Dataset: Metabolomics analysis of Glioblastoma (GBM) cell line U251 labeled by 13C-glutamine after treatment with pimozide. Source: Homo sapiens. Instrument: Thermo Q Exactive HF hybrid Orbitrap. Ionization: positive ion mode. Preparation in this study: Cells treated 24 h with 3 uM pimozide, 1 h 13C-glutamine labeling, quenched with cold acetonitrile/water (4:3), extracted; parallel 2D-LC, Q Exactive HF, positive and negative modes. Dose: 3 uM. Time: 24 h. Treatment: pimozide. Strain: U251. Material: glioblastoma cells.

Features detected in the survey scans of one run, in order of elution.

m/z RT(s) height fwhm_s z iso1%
160.133 331 6.5e5 24 - -
137.059 333 7.1e5 3 - -
306.119 334 2.4e5 2 - -
664.114 334 1.0e6 21 1 26
102.037 334 2.2e5 6 - -
345.129 334 1.9e5 24 - -
131.016 335 2.2e5 7 - -
100.112 335 4.0e5 5 - -
246.123 336 3.7e5 4 - -
299.089 336 1.7e5 25 - -
116.107 336 2.8e5 5 - -
231.170 337 1.7e5 4 - -
144.080 337 1.1e6 3 1 12
161.107 337 2.9e5 3 - -
133.076 338 5.2e5 3 1 12
311.145 339 2.2e5 29 - -
287.089 339 2.8e5 25 - -
255.120 339 2.3e5 29 - -
332.561 339 1.0e6 21 2 27
191.084 340 6.3e5 4 1 9
269.135 341 2.6e5 28 - -
313.162 341 1.9e5 30 - -
316.113 341 8.8e5 3 - -
341.156 341 2.6e5 29 - -
259.103 342 2.2e5 3 - -
197.053 342 2.0e5 6 - -
343.172 342 2.0e5 30 - -
271.115 342 6.3e5 28 - -
345.151 342 5.0e5 30 - -
403.194 342 2.8e5 30 - -
148.060 342 4.3e5 7 - -
139.050 342 2.2e5 13 - -
329.156 343 5.4e5 30 - -
285.130 343 3.7e5 29 - -
283.115 343 3.0e5 28 - -
146.980 343 2.6e5 58 - -
385.183 343 2.5e5 29 - -
267.120 343 2.2e5 20 - -
419.192 343 1.8e5 25 - -
327.141 343 2.6e5 14 - -
559.149 343 1.8e5 2 1 31
190.071 344 1.2e6 4 - -
199.180 344 3.0e5 3 - -
130.050 344 8.4e5 5 - -
248.149 344 6.3e5 5 1 14
298.115 344 2.9e5 3 - -
172.060 344 2.3e5 5 - -
144.982 344 5.7e5 60 - -
228.026 344 3.2e5 4 - -
172.144 344 2.9e5 5 - -
120.102 344 2.5e5 36 - -
211.069 345 1.1e6 5 1 9
359.167 345 2.1e5 24 - -
357.151 345 2.4e5 28 - -
415.193 345 1.8e5 26 - -
222.112 346 3.9e5 42 - -
361.125 346 2.5e5 26 - -
217.118 346 3.1e5 3 - -
159.112 346 1.3e6 5 - -
158.154 346 1.4e6 3 1 11
434.165 347 1.9e5 2 - -
189.087 347 7.1e5 7 - -
227.042 347 2.3e5 5 - -
74.096 348 6.2e5 22 - -
218.128 348 2.7e5 2 - -
105.104 348 1.8e5 15 - -
160.108 348 7.7e5 4 - -
60.064 348 2.4e5 29 - -
290.085 348 2.8e5 3 - -
102.046 348 2.7e5 3 - -
121.064 348 2.1e5 2 - -
165.481 348 1.8e5 2 - -
210.050 348 7.7e5 3 - -
426.209 348 4.9e5 5 - -
576.300 348 3.0e5 4 - -
77.039 348 2.1e5 3 - -
118.065 348 7.2e5 3 - -
152.056 348 6.8e5 3 - -
306.059 348 3.8e5 3 - -
268.104 348 3.7e5 3 - -
528.279 348 2.7e5 4 - -
454.240 348 2.1e5 4 - -
331.164 349 4.6e5 2 1 26
121.078 349 3.6e5 3 - -
119.073 349 2.3e5 1 - -
280.026 349 2.1e5 2 - -
204.042 349 6.6e5 3 - -
93.070 349 3.6e5 3 - -
428.225 349 2.9e5 4 - -
354.164 349 2.6e5 3 - -
105.070 349 2.2e5 3 - -
91.054 349 8.0e5 3 - -
273.048 349 5.9e5 3 - -
257.074 349 3.8e5 3 - -
400.170 349 5.2e5 2 - -
174.077 349 4.5e5 3 - -
173.984 349 2.6e5 6 - -
558.288 349 2.8e5 4 - -
440.225 349 2.3e5 2 - -
232.024 349 1.9e5 2 - -
438.210 349 1.7e5 5 - -
488.247 349 7.0e5 5 1 30
414.209 349 5.2e5 6 - -
500.246 349 4.9e5 5 1 30
562.282 349 3.5e5 4 - -
502.262 349 3.3e5 4 - -
470.236 349 2.6e5 3 - -
544.274 349 2.2e5 4 - -
620.323 349 1.8e5 1 - -
472.252 350 5.5e5 5 1 26
410.214 350 2.3e5 2 - -
574.283 350 2.6e5 3 - -
514.262 350 1.8e5 1 - -
484.251 350 3.5e5 5 - -
237.087 350 6.0e5 3 - -
203.183 350 5.8e5 3 - -
546.290 350 3.5e5 5 - -
181.108 350 3.0e5 3 - -
209.092 351 1.3e6 3 1 11
147.120 351 6.8e5 20 - -
217.118 351 3.0e5 3 - -
292.175 352 2.1e5 5 1 15
229.154 352 2.1e5 6 - -
354.211 352 2.1e5 4 - -
329.156 352 3.2e5 3 - -
271.115 352 3.0e5 3 - -
162.058 352 2.4e5 4 - -
132.077 352 2.5e5 3 - -
139.050 352 2.2e5 5 - -
345.151 352 2.8e5 3 - -
241.154 352 7.3e5 19 1 14
74.096 352 4.6e5 2 - -
285.130 352 1.9e5 3 - -
219.079 353 3.8e5 8 1 16
230.121 353 2.4e5 4 - -
297.117 353 1.8e5 2 - -
554.312 353 2.1e5 3 - -
186.168 354 4.3e5 3 - -
233.095 354 2.8e5 5 - -
178.086 354 5.0e5 7 - -
436.253 354 3.2e5 7 - -
480.279 354 2.2e5 7 - -
467.266 354 1.8e5 2 - -
524.306 354 3.5e5 5 - -
448.253 354 2.7e5 6 - -
542.316 354 2.5e5 3 - -
130.065 355 5.2e5 3 - -
568.332 355 2.9e5 2 - -
221.092 355 6.0e5 9 - -
267.058 355 4.5e5 3 - -
638.357 355 2.2e5 2 - -
283.032 355 2.1e5 2 - -
144.102 355 5.9e5 7 - -
637.353 355 5.9e5 3 - -
176.065 355 3.7e5 2 - -
154.083 355 4.8e5 2 - -
214.050 356 2.9e5 2 - -
494.295 356 3.1e5 6 - -
455.266 356 2.8e5 5 - -
602.336 356 2.2e5 5 - -
439.270 356 2.1e5 1 - -
478.263 356 2.1e5 3 - -
109.101 356 1.9e5 5 - -
466.263 356 7.9e5 6 - -
199.063 356 5.5e5 2 - -
512.306 356 4.1e5 6 - -
540.300 356 3.7e5 5 - -
410.237 356 2.5e5 8 - -
362.216 356 2.5e5 8 - -
496.273 356 2.0e5 1 - -
506.294 356 2.0e5 3 - -
529.303 356 1.9e5 5 - -
230.024 356 1.9e5 2 - -
598.341 356 1.8e5 5 - -
420.258 356 2.5e5 6 - -
332.218 356 1.9e5 1 - -
192.068 356 1.2e6 3 - -
586.341 356 2.2e5 5 - -
279.159 356 2.0e5 4 - -
130.086 356 3.7e5 9 - -
454.264 357 8.4e5 7 - -
522.289 357 2.0e5 3 - -
221.045 357 1.9e5 2 - -
468.279 357 4.2e5 6 - -
510.289 357 2.4e5 6 1 24
452.284 357 2.0e5 6 - -
198.037 357 2.0e5 3 - -
422.237 357 2.0e5 4 1 19
528.301 357 5.4e5 5 - -
404.227 357 2.6e5 7 - -
408.222 357 2.1e5 6 - -
614.334 357 1.9e5 4 - -
777.918 357 2.8e5 4 - -
74.096 357 4.5e5 23 - -
484.274 357 1.9e5 5 - -
777.417 358 8.2e5 4 - -
215.139 358 1.9e5 5 - -
130.097 358 1.7e5 3 - -
271.115 358 1.8e5 4 - -
345.151 359 2.2e5 3 1 15
